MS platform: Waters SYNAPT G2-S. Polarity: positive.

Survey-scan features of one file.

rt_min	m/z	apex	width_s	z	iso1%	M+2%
9.99	342.997	7.7e2	4	-	-	-
9.99	427.503	7.4e2	5	-	-	-
9.99	751.989	7.1e2	6	-	-	-
9.99	400.995	6.9e2	8	-	-	-
9.99	159.008	5.4e2	9	-	-	-
9.99	291.015	5.3e2	9	-	-	-
9.99	506.007	5.1e2	13	-	-	-
9.99	426.976	4.7e2	19	-	-	-
10.01	756.949	1.7e3	8	1	51	36
10.01	318.999	1.3e3	5	-	-	-
10.01	688.986	1.1e3	6	2	91	-
10.01	551.973	1.0e3	5	2	52	-
10.01	754.989	9.9e2	7	2	59	-
10.01	696.974	7.2e2	5	2	94	-
10.01	111.010	5.9e2	7	-	-	-
10.01	630.014	5.9e2	5	-	-	-
10.01	378.978	5.4e2	6	-	-	-
10.01	744.500	5.3e2	5	-	-	-
10.01	314.970	5.2e2	6	-	-	-
10.01	129.020	4.8e2	18	-	-	-
10.01	149.025	4.1e2	18	-	-	-
10.01	238.020	4.1e2	14	-	-	-
10.03	322.001	1.9e3	5	2	48	-
10.03	640.500	1.7e3	5	2	111	-
10.03	127.024	1.7e3	8	-	-	-
10.03	101.008	1.7e3	26	-	-	-
10.03	176.019	1.6e3	18	-	-	-
10.03	283.029	1.6e3	15	-	-	-
10.03	543.985	1.5e3	5	2	80	-
10.03	544.985	1.4e3	6	2	73	-
10.03	195.050	1.4e3	12	-	-	-
10.03	651.983	1.4e3	5	-	-	-
10.03	650.983	1.3e3	5	2	64	-
10.03	339.004	1.1e3	7	-	-	-
10.03	680.995	1.1e3	4	2	77	-
10.03	746.997	1.1e3	4	2	88	-
10.03	322.999	1.1e3	4	-	-	-
10.03	257.014	1.0e3	21	-	-	-
10.03	700.973	1.0e3	6	-	-	-
10.03	736.011	1.0e3	5	2	110	-
10.03	745.002	8.9e2	6	-	-	-
10.03	151.041	8.9e2	13	-	-	-
10.03	330.989	8.8e2	12	-	-	-
10.03	662.973	7.8e2	7	-	-	-
10.03	552.972	7.7e2	6	-	-	-
10.03	477.986	7.5e2	13	2	66	-
10.03	265.019	7.4e2	10	-	-	-
10.03	140.987	7.2e2	8	-	-	-
10.03	757.950	7.1e2	12	-	-	-
10.03	807.971	6.1e2	6	-	-	-
10.03	592.973	6.0e2	5	-	-	-
10.03	584.983	5.7e2	6	-	-	-
10.03	211.045	5.7e2	9	-	-	-
10.03	352.998	5.6e2	6	-	-	-
10.03	699.975	5.5e2	11	-	-	-
10.03	581.990	5.2e2	9	-	-	-
10.03	184.045	4.7e2	25	-	-	-
10.03	582.989	4.2e2	8	-	-	-
10.03	660.471	4.0e2	4	-	-	-
10.05	195.014	1.9e3	10	-	-	-
10.05	536.497	1.8e3	4	2	104	-
10.05	418.013	1.8e3	6	2	61	-
10.05	430.499	1.7e3	6	-	-	-
10.05	169.045	1.6e3	7	1	22	-
10.05	632.008	1.6e3	4	2	100	-
10.05	535.996	1.6e3	4	-	-	-
10.05	213.037	1.5e3	8	-	-	-
10.05	643.496	1.4e3	4	-	-	-
10.05	419.013	1.4e3	9	-	-	-
10.05	192.014	1.2e3	7	-	-	-
10.05	313.982	1.2e3	28	-	-	-
10.05	644.494	1.2e3	4	1	43	-
10.05	681.998	1.2e3	5	2	61	-
10.05	273.045	1.1e3	11	-	-	-
10.05	297.995	1.1e3	7	-	-	-
10.05	140.056	1.1e3	11	-	-	-
10.05	298.993	1.0e3	5	-	-	-
10.05	303.019	1.0e3	10	-	-	-
10.05	599.056	1.0e3	11	1	36	-
10.05	170.035	9.9e2	18	-	-	-
10.05	225.010	9.5e2	5	-	-	-
10.05	537.994	9.4e2	7	-	-	-
10.05	728.022	9.4e2	4	2	117	-
10.05	585.985	9.2e2	6	-	-	-
10.05	215.003	9.2e2	6	-	-	-
10.05	466.954	8.5e2	8	-	-	-
10.05	196.028	8.5e2	10	-	-	-
10.05	739.006	8.3e2	8	2	132	-
10.05	844.010	8.2e2	6	-	-	-
10.05	510.992	7.6e2	7	-	-	-
10.05	212.041	7.4e2	10	-	-	-
10.05	548.945	7.4e2	3	-	-	-
10.05	478.987	7.2e2	7	2	52	-
10.05	366.999	6.9e2	6	-	-	-
10.05	295.015	6.9e2	6	-	-	-
10.05	847.010	6.7e2	5	-	-	-
10.05	185.042	6.6e2	13	-	-	-
10.05	168.050	6.0e2	9	-	-	-
10.05	153.003	5.9e2	14	-	-	-
10.05	206.990	5.7e2	26	-	-	-
10.05	490.030	5.6e2	6	-	-	-
10.05	152.037	5.6e2	19	-	-	-
10.05	221.029	5.5e2	10	-	-	-
10.05	593.974	5.4e2	8	2	94	-
10.05	691.984	5.2e2	5	-	-	-
10.05	448.975	4.7e2	8	-	-	-
10.05	251.024	4.7e2	4	-	-	-
10.05	110.015	4.1e2	7	-	-	-
10.05	491.025	4.0e2	10	-	-	-
10.05	634.472	3.8e2	8	-	-	-
10.06	389.114	1.8e3	11	1	30	-
10.06	327.019	1.6e3	13	1	21	-
10.06	126.022	1.4e3	25	-	-	-
10.06	148.024	1.3e3	18	-	-	-
10.06	357.014	1.1e3	6	1	36	-
10.06	323.004	1.0e3	7	-	-	-
10.06	210.024	9.3e2	22	-	-	-
10.06	195.030	9.3e2	10	-	-	-
10.06	274.041	9.0e2	12	-	-	-
10.06	250.980	8.9e2	10	-	-	-
10.06	125.008	8.9e2	22	-	-	-
10.06	196.993	8.0e2	23	-	-	-
10.06	143.019	7.8e2	23	-	-	-
10.06	529.973	7.8e2	10	-	-	-
10.06	692.983	7.3e2	4	-	-	-
10.06	328.957	7.1e2	11	-	-	-
10.06	450.980	6.8e2	23	-	-	-
10.06	196.052	5.3e2	6	-	-	-
10.06	340.975	5.1e2	5	-	-	-
10.06	167.055	4.5e2	5	-	-	-
10.06	241.019	4.2e2	9	-	-	-
10.06	507.006	4.1e2	18	-	-	-
10.06	573.999	3.9e2	9	-	-	-
10.08	158.092	7.6e2	21	-	-	-
10.08	201.957	5.3e2	22	-	-	-
10.08	574.501	5.2e2	10	2	110	-
10.08	130.098	4.6e2	8	-	-	-
10.08	177.998	3.9e2	14	-	-	-
10.10	624.952	8.0e2	20	-	-	-
10.10	230.992	4.7e2	9	-	-	-
10.10	167.030	4.5e2	13	-	-	-
10.10	527.014	4.4e2	7	2	86	-
10.10	816.978	3.8e2	13	-	-	-
10.11	116.071	1.0e3	14	-	-	-
10.11	626.947	4.3e2	7	-	-	-
10.13	171.032	6.4e2	11	-	-	-
10.15	658.985	5.9e2	5	-	-	-
10.15	393.983	5.8e2	20	-	-	-
10.15	835.232	4.3e2	12	-	-	-
10.17	687.199	4.8e2	19	-	-	-
10.18	311.101	9.5e2	4	-	-	-
10.18	545.134	5.7e2	14	-	-	-
10.18	463.067	4.9e2	13	-	-	-
10.18	214.038	3.9e2	14	-	-	-
10.20	832.245	1.2e3	9	-	-	-
10.20	373.006	7.3e2	12	-	-	-
10.20	245.124	5.1e2	13	-	-	-
10.20	297.009	4.9e2	21	-	-	-
10.20	741.983	3.8e2	9	-	-	-
10.20	358.015	3.8e2	13	-	-	-
10.22	290.145	1.6e3	13	-	-	-
10.22	125.026	1.6e3	25	-	-	-
10.22	432.925	8.2e2	22	-	-	-
10.22	195.032	7.7e2	16	-	-	-
10.22	539.138	7.6e2	13	-	-	-
10.22	167.035	5.1e2	10	-	-	-
10.22	489.031	5.0e2	16	-	-	-
10.22	223.093	4.8e2	11	-	-	-
10.22	145.028	4.2e2	22	-	-	-
10.22	328.960	4.0e2	14	-	-	-
10.25	161.980	1.8e3	37	-	-	-
10.25	214.026	1.2e3	7	-	-	-
10.25	720.010	7.2e2	7	-	-	-
10.25	695.340	6.7e2	10	2	68	-
10.25	152.019	5.6e2	9	-	-	-
10.25	176.107	4.0e2	14	-	-	-
10.25	359.014	3.8e2	7	-	-	-
10.26	715.187	1.6e3	10	1	34	23
10.26	142.035	1.1e3	28	-	-	-
10.26	760.211	7.4e2	14	-	-	-
10.26	334.950	7.0e2	7	-	-	-
10.26	171.026	5.1e2	26	-	-	-
10.26	430.112	4.7e2	13	-	-	-
10.26	211.023	4.3e2	7	-	-	-
10.28	208.970	4.9e2	30	-	-	-
10.28	229.103	4.9e2	13	-	-	-
10.28	193.133	4.3e2	18	-	-	-
10.28	212.128	3.9e2	16	-	-	-
10.30	429.111	1.7e3	13	1	22	24
10.30	241.103	1.1e3	15	-	-	-
10.30	643.106	1.1e3	8	1	53	46
10.30	185.041	5.9e2	18	-	-	-
10.30	332.143	5.3e2	8	-	-	-
10.30	144.032	4.6e2	24	-	-	-
10.30	164.107	4.6e2	11	-	-	-
10.31	180.975	1.3e3	25	-	-	-
10.31	180.103	8.3e2	13	-	-	-
10.31	639.294	6.9e2	7	1	51	-
10.31	110.060	6.2e2	15	-	-	-
10.31	138.964	5.4e2	14	-	-	-
